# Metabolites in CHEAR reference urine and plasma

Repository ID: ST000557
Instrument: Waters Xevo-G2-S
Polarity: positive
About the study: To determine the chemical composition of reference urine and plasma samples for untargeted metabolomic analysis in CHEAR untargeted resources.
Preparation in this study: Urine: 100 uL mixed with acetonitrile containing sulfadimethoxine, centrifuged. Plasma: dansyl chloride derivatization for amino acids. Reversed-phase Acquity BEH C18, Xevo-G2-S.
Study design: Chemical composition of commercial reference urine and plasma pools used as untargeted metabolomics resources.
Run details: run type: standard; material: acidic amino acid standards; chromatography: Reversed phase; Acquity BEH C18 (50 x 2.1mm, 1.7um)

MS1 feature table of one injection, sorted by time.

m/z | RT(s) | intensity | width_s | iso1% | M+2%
580.197 | 6 | 5.9e2 | 4 | - | -
173.034 | 7 | 2.8e2 | 4 | - | -
271.926 | 8 | 2.1e2 | 8 | - | -
312.007 | 12 | 6.6e2 | 10 | - | -
1111.520 | 13 | 1.4e3 | 8 | - | -
253.074 | 13 | 9.8e2 | 7 | - | -
274.016 | 14 | 3.5e2 | 7 | - | -
327.986 | 14 | 2.4e2 | 4 | - | -
579.274 | 15 | 7.4e2 | 7 | - | -
1113.549 | 15 | 5.2e2 | 7 | - | -
585.036 | 19 | 2.1e2 | 14 | - | -
256.819 | 20 | 1.4e3 | 7 | - | -
305.158 | 20 | 1.3e3 | 6 | - | -
98.097 | 20 | 9.9e2 | 4 | - | -
784.428 | 20 | 9.2e2 | 5 | - | -
393.208 | 20 | 9.1e2 | 6 | - | -
152.108 | 20 | 7.8e2 | 5 | - | -
492.651 | 20 | 6.0e2 | 4 | - | -
490.664 | 20 | 5.2e2 | 6 | - | -
434.695 | 20 | 4.7e2 | 5 | - | -
778.418 | 20 | 2.6e2 | 6 | - | -
494.636 | 20 | 2.2e2 | 7 | - | -
138.127 | 21 | 1.3e3 | 4 | - | -
314.779 | 21 | 7.7e2 | 6 | - | -
258.816 | 21 | 5.6e2 | 5 | - | -
137.111 | 21 | 5.4e2 | 6 | - | -
608.563 | 21 | 5.0e2 | 4 | - | -
374.742 | 21 | 4.9e2 | 7 | - | -
316.770 | 21 | 4.6e2 | 6 | - | -
778.459 | 21 | 4.4e2 | 6 | - | -
664.519 | 21 | 3.4e2 | 5 | - | -
111.044 | 21 | 2.5e2 | 14 | - | -
777.509 | 21 | 2.5e2 | 5 | - | -
840.405 | 21 | 2.2e2 | 5 | - | -
775.476 | 21 | 2.0e2 | 4 | - | -
174.113 | 22 | 7.9e2 | 14 | - | -
170.116 | 22 | 7.8e2 | 8 | - | -
1133.498 | 22 | 6.2e2 | 6 | - | -
579.288 | 22 | 5.9e2 | 5 | - | -
136.078 | 22 | 4.8e2 | 7 | - | -
258.807 | 22 | 3.3e2 | 9 | - | -
275.047 | 22 | 3.2e2 | 12 | - | -
137.078 | 22 | 2.9e2 | 8 | - | -
172.113 | 23 | 1.7e3 | 5 | - | -
157.088 | 23 | 1.3e3 | 9 | - | -
557.227 | 23 | 1.2e3 | 8 | - | -
312.013 | 23 | 5.7e2 | 10 | - | -
80.949 | 23 | 5.1e2 | 14 | - | -
170.123 | 23 | 4.7e2 | 10 | - | -
327.979 | 23 | 4.7e2 | 6 | - | -
575.246 | 23 | 2.2e2 | 12 | - | -
154.070 | 24 | 4.3e2 | 9 | - | -
1134.553 | 24 | 4.3e2 | 10 | - | -
559.282 | 24 | 4.1e2 | 6 | - | -
269.980 | 24 | 3.8e2 | 15 | - | -
157.077 | 24 | 3.7e2 | 5 | - | -
80.944 | 24 | 3.3e2 | 10 | - | -
1112.576 | 25 | 1.5e3 | 7 | - | -
556.209 | 25 | 1.3e3 | 12 | - | -
273.032 | 25 | 1.0e3 | 8 | - | -
130.066 | 25 | 5.0e2 | 5 | - | -
1134.506 | 25 | 4.9e2 | 11 | - | -
257.008 | 25 | 4.7e2 | 6 | - | -
223.991 | 25 | 3.7e2 | 8 | - | -
1114.554 | 25 | 2.1e2 | 8 | - | -
164.926 | 25 | 1.7e2 | 8 | - | -
270.007 | 26 | 1.2e3 | 9 | - | -
558.311 | 26 | 6.5e2 | 15 | - | -
142.126 | 26 | 3.5e2 | 8 | - | -
580.265 | 26 | 3.4e2 | 8 | - | -
199.182 | 26 | 2.3e2 | 14 | - | -
259.017 | 26 | 1.5e2 | 7 | - | -
136.066 | 28 | 4.5e2 | 9 | - | -
116.051 | 28 | 4.5e2 | 21 | - | -
127.557 | 28 | 3.8e2 | 16 | - | -
291.029 | 28 | 3.5e2 | 7 | - | -
136.075 | 28 | 3.5e2 | 14 | - | -
195.941 | 28 | 3.4e2 | 9 | - | -
1111.463 | 28 | 3.4e2 | 8 | - | -
154.064 | 28 | 2.7e2 | 8 | - | -
206.990 | 28 | 1.9e2 | 10 | - | -
153.055 | 28 | 1.9e2 | 15 | - | -
171.149 | 29 | 3.2e2 | 11 | - | -
327.990 | 29 | 2.5e2 | 10 | - | -
1111.380 | 29 | 1.8e2 | 7 | - | -
252.008 | 29 | 1.6e2 | 11 | - | -
157.083 | 30 | 1.2e3 | 13 | - | -
193.944 | 30 | 1.0e3 | 10 | - | -
174.116 | 30 | 5.9e2 | 13 | - | -
556.165 | 30 | 5.6e2 | 13 | - | -
189.973 | 30 | 5.3e2 | 9 | - | -
280.099 | 30 | 5.0e2 | 14 | - | -
301.072 | 30 | 4.8e2 | 11 | - | -
191.970 | 30 | 3.8e2 | 7 | - | -
200.962 | 30 | 2.7e2 | 9 | - | -
1113.475 | 30 | 2.0e2 | 6 | - | -
1112.595 | 31 | 1.2e3 | 11 | - | -
59.050 | 31 | 4.8e2 | 13 | - | -
136.062 | 31 | 3.0e2 | 9 | - | -
155.002 | 31 | 2.3e2 | 6 | - | -
145.074 | 31 | 2.2e2 | 15 | - | -
538.254 | 31 | 1.5e2 | 5 | - | -
1112.505 | 32 | 1.1e3 | 4 | - | -
600.251 | 32 | 3.1e2 | 12 | - | -
124.041 | 32 | 1.9e2 | 8 | - | -
188.109 | 32 | 1.9e2 | 11 | - | -
1133.534 | 33 | 1.4e3 | 11 | - | -
269.026 | 33 | 1.4e3 | 11 | - | -
200.001 | 33 | 7.3e2 | 13 | - | -
273.041 | 33 | 6.9e2 | 10 | - | -
174.953 | 33 | 5.3e2 | 5 | - | -
578.204 | 33 | 4.2e2 | 15 | - | -
251.982 | 33 | 3.5e2 | 11 | - | -
243.948 | 33 | 1.8e2 | 5 | - | -
274.024 | 34 | 6.9e2 | 16 | - | -
221.019 | 34 | 3.1e2 | 13 | - | -
279.063 | 34 | 2.7e2 | 12 | - | -
179.066 | 34 | 2.1e2 | 6 | - | -
269.019 | 35 | 6.7e2 | 10 | - | -
157.093 | 35 | 3.3e2 | 8 | - | -
145.064 | 35 | 2.0e2 | 11 | - | -
114.972 | 36 | 3.1e2 | 14 | - | -
176.950 | 36 | 2.7e2 | 8 | - | -
296.030 | 37 | 8.2e2 | 14 | - | -
142.995 | 37 | 6.5e2 | 5 | - | -
556.145 | 37 | 6.0e2 | 16 | - | -
275.054 | 37 | 5.9e2 | 7 | - | -
182.983 | 37 | 5.7e2 | 6 | - | -
259.024 | 37 | 3.7e2 | 21 | - | -
146.064 | 37 | 3.3e2 | 8 | - | -
116.045 | 37 | 3.1e2 | 11 | - | -
397.178 | 37 | 2.8e2 | 7 | - | -
280.087 | 37 | 2.6e2 | 8 | - | -
173.982 | 37 | 2.5e2 | 10 | - | -
858.081 | 37 | 1.6e2 | 14 | - | -
96.960 | 37 | 1.3e2 | 5 | - | -
1133.510 | 38 | 1.1e3 | 7 | - | -
580.255 | 38 | 7.2e2 | 18 | - | -
297.611 | 38 | 4.3e2 | 8 | - | -
289.998 | 38 | 3.7e2 | 26 | - | -
171.152 | 38 | 3.4e2 | 8 | - | -
575.240 | 38 | 3.2e2 | 4 | - | -
158.975 | 38 | 2.6e2 | 18 | - | -
279.123 | 38 | 2.5e2 | 8 | - | -
310.864 | 38 | 2.4e2 | 7 | - | -
177.069 | 38 | 2.1e2 | 12 | - | -
184.981 | 38 | 2.1e2 | 6 | - | -
59.052 | 38 | 2.0e2 | 9 | - | -
276.042 | 38 | 1.8e2 | 8 | - | -
179.062 | 38 | 1.6e2 | 6 | - | -
221.987 | 38 | 1.2e2 | 7 | - | -
1113.534 | 39 | 9.5e2 | 7 | - | -
176.977 | 39 | 4.8e2 | 5 | - | -
195.036 | 39 | 3.3e2 | 11 | - | -
312.863 | 39 | 2.8e2 | 18 | - | -
199.176 | 39 | 2.6e2 | 11 | - | -
257.002 | 40 | 3.2e2 | 8 | - | -
295.900 | 40 | 2.5e2 | 9 | - | -
601.010 | 40 | 2.0e2 | 13 | - | -
202.043 | 40 | 1.7e2 | 9 | - | -
1149.519 | 40 | 1.5e2 | 7 | - | -
271.049 | 41 | 8.7e2 | 14 | - | -
594.218 | 41 | 6.3e2 | 10 | - | -
172.958 | 41 | 5.4e2 | 33 | - | -
320.901 | 41 | 5.2e2 | 14 | - | -
173.979 | 41 | 2.7e2 | 10 | - | -
269.972 | 41 | 2.5e2 | 11 | - | -
253.071 | 42 | 1.1e3 | 8 | - | -
205.965 | 42 | 3.1e2 | 15 | - | -
1133.598 | 42 | 3.0e2 | 5 | - | -
580.273 | 42 | 2.7e2 | 14 | - | -
1155.509 | 42 | 2.5e2 | 7 | - | -
172.966 | 42 | 2.2e2 | 14 | - | -
569.061 | 42 | 2.0e2 | 15 | - | -
1149.485 | 42 | 1.9e2 | 18 | - | -
272.957 | 42 | 1.6e2 | 8 | - | -
315.868 | 42 | 1.6e2 | 7 | - | -
143.002 | 43 | 1.5e3 | 17 | - | -
579.279 | 43 | 1.4e3 | 18 | - | -
1133.490 | 43 | 7.1e2 | 13 | - | -
186.984 | 43 | 4.3e2 | 9 | - | -
1111.448 | 43 | 4.0e2 | 5 | 82 | -
191.050 | 43 | 3.8e2 | 20 | - | -
200.003 | 43 | 2.7e2 | 7 | - | -
304.892 | 43 | 2.6e2 | 17 | - | -
176.973 | 43 | 1.9e2 | 9 | - | -
558.304 | 44 | 9.3e2 | 13 | - | -
253.066 | 44 | 7.3e2 | 24 | - | -
1111.469 | 44 | 6.7e2 | 13 | - | -
172.109 | 44 | 5.7e2 | 6 | - | -
578.192 | 44 | 5.6e2 | 6 | - | -
104.106 | 44 | 3.3e2 | 12 | - | -
397.184 | 44 | 3.1e2 | 6 | - | -
140.069 | 44 | 3.0e2 | 21 | - | -
158.948 | 44 | 2.9e2 | 11 | - | -
177.966 | 44 | 2.4e2 | 7 | - | -
140.997 | 44 | 2.3e2 | 15 | - | -
205.977 | 44 | 1.5e2 | 7 | - | -
257.008 | 45 | 6.2e2 | 9 | - | -
291.030 | 45 | 5.3e2 | 12 | - | -
337.106 | 45 | 4.0e2 | 24 | - | -
203.032 | 45 | 3.2e2 | 11 | - | -
300.969 | 45 | 2.2e2 | 8 | - | -
153.052 | 45 | 2.0e2 | 5 | - | -
201.047 | 46 | 9.3e2 | 5 | - | -
296.025 | 46 | 4.9e2 | 16 | - | -
254.065 | 46 | 4.7e2 | 8 | - | -
271.994 | 46 | 4.1e2 | 10 | - | -
1114.553 | 46 | 4.0e2 | 9 | - | -
144.989 | 46 | 3.8e2 | 8 | - | -
600.238 | 46 | 3.4e2 | 13 | - | -
184.981 | 46 | 3.2e2 | 7 | - | -
1113.476 | 46 | 3.2e2 | 11 | - | -
1149.494 | 46 | 2.9e2 | 7 | 65 | -
578.182 | 46 | 2.4e2 | 8 | - | -
1134.550 | 47 | 1.2e3 | 9 | - | -
1113.519 | 47 | 9.6e2 | 6 | - | -
141.959 | 47 | 7.5e2 | 14 | - | -
575.254 | 47 | 6.3e2 | 17 | - | -
172.951 | 47 | 4.8e2 | 6 | - | -
594.242 | 47 | 4.7e2 | 14 | - | -
301.074 | 47 | 4.0e2 | 12 | - | -
557.188 | 47 | 3.6e2 | 26 | - | -
1135.513 | 47 | 3.5e2 | 14 | - | -
191.044 | 47 | 3.1e2 | 11 | - | -
167.019 | 47 | 2.5e2 | 7 | - | -
1134.445 | 47 | 2.3e2 | 7 | - | -
195.937 | 47 | 2.1e2 | 7 | - | -
296.865 | 47 | 2.0e2 | 11 | - | -
144.998 | 47 | 1.6e2 | 10 | - | -
557.225 | 48 | 1.5e3 | 28 | - | -
184.028 | 48 | 1.0e3 | 17 | - | -
161.012 | 48 | 6.7e2 | 22 | - | -
292.024 | 48 | 4.4e2 | 10 | - | -
159.964 | 48 | 3.7e2 | 9 | - | -
580.285 | 48 | 3.5e2 | 17 | - | -
253.962 | 48 | 3.1e2 | 7 | - | -
155.074 | 48 | 2.8e2 | 7 | - | -
145.067 | 48 | 2.6e2 | 8 | - | -
221.016 | 48 | 2.3e2 | 8 | - | -
217.108 | 48 | 2.1e2 | 7 | - | -
1113.436 | 48 | 1.8e2 | 11 | - | -
269.933 | 48 | 1.6e2 | 11 | - | -
1133.520 | 49 | 1.2e3 | 7 | - | -
1133.572 | 49 | 7.4e2 | 19 | - | -
157.090 | 49 | 5.5e2 | 14 | - | -
585.060 | 49 | 3.2e2 | 10 | - | -
199.185 | 49 | 2.6e2 | 9 | - | -
595.230 | 49 | 2.2e2 | 7 | - | -
253.910 | 49 | 2.1e2 | 10 | - | -
556.073 | 49 | 1.3e2 | 9 | - | -
171.146 | 50 | 3.8e2 | 13 | - | -
221.021 | 50 | 2.7e2 | 20 | - | -
154.988 | 50 | 2.2e2 | 5 | - | -
547.093 | 50 | 1.8e2 | 5 | - | -
264.939 | 50 | 1.4e2 | 9 | - | -
279.068 | 51 | 4.3e2 | 22 | - | -
253.949 | 51 | 3.7e2 | 26 | - | -
135.994 | 51 | 2.4e2 | 23 | - | -
173.115 | 51 | 1.7e2 | 12 | - | -
182.985 | 53 | 1.3e3 | 36 | - | -
139.990 | 53 | 7.4e2 | 17 | - | -
167.016 | 53 | 6.8e2 | 7 | - | -
146.061 | 53 | 6.2e2 | 17 | - | -
297.612 | 53 | 6.1e2 | 8 | - | -
253.081 | 54 | 6.3e2 | 26 | - | -
184.987 | 54 | 5.9e2 | 23 | - | -
154.067 | 54 | 5.6e2 | 13 | - | -
558.228 | 54 | 2.9e2 | 12 | - | -
176.927 | 54 | 1.9e2 | 12 | - | -
141.960 | 55 | 1.0e3 | 26 | - | -
194.119 | 55 | 7.8e2 | 11 | - | -
557.203 | 55 | 7.5e2 | 7 | - | -
559.283 | 55 | 6.5e2 | 22 | - | -
252.040 | 55 | 5.6e2 | 16 | - | -
174.954 | 55 | 4.1e2 | 11 | - | -
156.082 | 55 | 2.9e2 | 24 | - | -
186.978 | 55 | 2.1e2 | 6 | - | -
199.179 | 55 | 1.5e2 | 6 | - | -
1134.539 | 56 | 1.4e3 | 8 | 36 | -
1133.507 | 56 | 8.5e2 | 8 | 96 | -
1111.446 | 56 | 7.1e2 | 12 | - | -
291.025 | 56 | 4.6e2 | 6 | - | -
397.194 | 56 | 4.3e2 | 5 | - | -
1134.584 | 56 | 3.9e2 | 18 | - | -
1114.575 | 56 | 3.4e2 | 16 | - | -
144.993 | 56 | 3.2e2 | 5 | - | -
575.235 | 56 | 3.2e2 | 12 | - | -
251.064 | 56 | 3.1e2 | 7 | - | -
557.171 | 56 | 3.0e2 | 6 | - | -
303.872 | 56 | 2.8e2 | 6 | - | -
287.886 | 56 | 2.6e2 | 13 | - | -
128.061 | 56 | 2.3e2 | 8 | - | -
1111.400 | 56 | 1.3e2 | 11 | - | -
172.113 | 57 | 1.4e3 | 17 | - | -
257.009 | 57 | 7.9e2 | 18 | - | -
130.968 | 57 | 3.5e2 | 16 | - | -
172.117 | 58 | 7.6e2 | 9 | - | -
1113.594 | 58 | 6.7e2 | 7 | - | -
275.052 | 58 | 6.4e2 | 31 | - | -
184.984 | 58 | 3.2e2 | 9 | - | -
303.897 | 58 | 2.9e2 | 8 | - | -
575.746 | 58 | 2.0e2 | 5 | - | -
601.031 | 58 | 2.0e2 | 12 | - | -
186.940 | 58 | 1.7e2 | 5 | - | -
269.950 | 58 | 1.6e2 | 4 | - | -
275.046 | 59 | 4.6e2 | 14 | - | -
114.971 | 59 | 3.9e2 | 26 | - | -
337.100 | 59 | 3.7e2 | 5 | - | -
194.129 | 59 | 2.1e2 | 10 | - | -
254.064 | 60 | 8.7e2 | 6 | - | -
1111.606 | 60 | 8.3e2 | 6 | - | -
274.006 | 60 | 3.8e2 | 6 | - | -
259.034 | 60 | 3.1e2 | 16 | - | -
177.959 | 60 | 3.0e2 | 14 | - | -
269.019 | 60 | 2.5e2 | 12 | - | -
286.877 | 60 | 2.4e2 | 13 | - | -
312.019 | 60 | 1.9e2 | 16 | - | -
578.181 | 60 | 1.7e2 | 5 | - | -
194.116 | 61 | 8.0e2 | 5 | - | -
205.962 | 61 | 4.5e2 | 19 | - | -
176.971 | 61 | 4.4e2 | 9 | - | -
148.976 | 61 | 2.6e2 | 24 | - | -
125.965 | 61 | 2.3e2 | 7 | - | -
184.993 | 61 | 2.3e2 | 9 | - | -
275.894 | 61 | 2.0e2 | 10 | - | -
177.972 | 61 | 1.7e2 | 7 | - | -
303.886 | 62 | 5.9e2 | 29 | - | -
159.972 | 62 | 5.7e2 | 11 | - | -
236.938 | 62 | 5.1e2 | 12 | - | -
96.962 | 62 | 3.3e2 | 15 | - | -
138.989 | 62 | 3.1e2 | 26 | - | -
322.887 | 62 | 2.9e2 | 15 | - | -
269.987 | 63 | 4.9e2 | 16 | - | -
157.086 | 63 | 3.4e2 | 13 | - | -
269.035 | 63 | 3.2e2 | 8 | - | -
585.034 | 63 | 2.3e2 | 10 | - | -
195.036 | 63 | 1.7e2 | 7 | - | -
159.964 | 64 | 5.0e2 | 10 | - | -
251.050 | 64 | 3.3e2 | 7 | - | -
163.004 | 64 | 1.5e2 | 7 | - | -
143.998 | 65 | 7.3e2 | 33 | - | -
128.064 | 65 | 2.6e2 | 12 | - | -
538.253 | 66 | 2.5e2 | 10 | - | -
306.878 | 66 | 1.3e2 | 7 | - | -
172.121 | 67 | 3.7e2 | 8 | - | -
258.888 | 67 | 1.9e2 | 11 | - | -
236.942 | 68 | 5.2e2 | 14 | - | -
141.964 | 68 | 4.6e2 | 7 | - | -
296.044 | 68 | 4.2e2 | 13 | - | -
186.982 | 68 | 3.1e2 | 13 | - | -
287.891 | 68 | 3.0e2 | 9 | - | -
96.964 | 68 | 2.0e2 | 12 | - | -
104.104 | 68 | 1.6e2 | 10 | - | -
186.956 | 70 | 1.6e3 | 29 | - | -
556.170 | 70 | 7.3e2 | 11 | - | -
1134.560 | 70 | 6.3e2 | 8 | - | -
327.988 | 70 | 3.4e2 | 14 | - | -
271.006 | 70 | 3.1e2 | 11 | - | -
254.988 | 70 | 3.0e2 | 9 | - | -
1113.488 | 70 | 1.7e2 | 8 | - | -
172.109 | 71 | 1.1e3 | 5 | - | -
182.980 | 71 | 9.7e2 | 8 | - | -
194.118 | 71 | 7.1e2 | 14 | - | -
276.047 | 71 | 3.4e2 | 13 | - | -
291.020 | 71 | 3.1e2 | 14 | - | -
312.009 | 72 | 8.4e2 | 7 | - | -
139.991 | 72 | 7.9e2 | 11 | - | -
186.966 | 72 | 6.0e2 | 11 | - | -
146.059 | 72 | 4.8e2 | 20 | - | -
327.972 | 72 | 4.0e2 | 13 | - | -
1112.633 | 72 | 2.1e2 | 6 | - | -
167.013 | 73 | 1.3e3 | 20 | - | -
558.304 | 73 | 1.1e3 | 8 | - | -
556.189 | 73 | 1.1e3 | 11 | - | -
178.121 | 73 | 5.2e2 | 11 | - | -
579.212 | 73 | 3.8e2 | 6 | - | -
1135.560 | 73 | 2.9e2 | 5 | - | -
538.268 | 73 | 1.9e2 | 9 | - | -
269.036 | 73 | 1.8e2 | 6 | - | -
184.990 | 74 | 4.4e2 | 6 | - | -
601.019 | 74 | 2.4e2 | 8 | - | -
557.220 | 75 | 1.0e3 | 9 | - | -
1133.552 | 75 | 9.0e2 | 14 | - | -
269.991 | 75 | 6.8e2 | 10 | - | -
130.968 | 75 | 3.7e2 | 11 | - | -
600.243 | 75 | 3.1e2 | 8 | - | -
397.185 | 75 | 2.9e2 | 10 | - | -
199.181 | 75 | 2.2e2 | 13 | - | -
255.015 | 76 | 1.4e3 | 17 | - | -
271.994 | 76 | 4.8e2 | 5 | - | -
501.038 | 76 | 4.7e2 | 8 | - | -
559.275 | 76 | 4.6e2 | 14 | - | -
104.108 | 76 | 4.1e2 | 15 | - | -
144.988 | 76 | 3.9e2 | 5 | - | -
184.981 | 76 | 3.8e2 | 8 | - | -
286.531 | 76 | 3.6e2 | 9 | - | -
579.275 | 77 | 1.4e3 | 10 | - | -
257.012 | 77 | 6.9e2 | 4 | - | -
178.125 | 77 | 5.2e2 | 10 | - | -
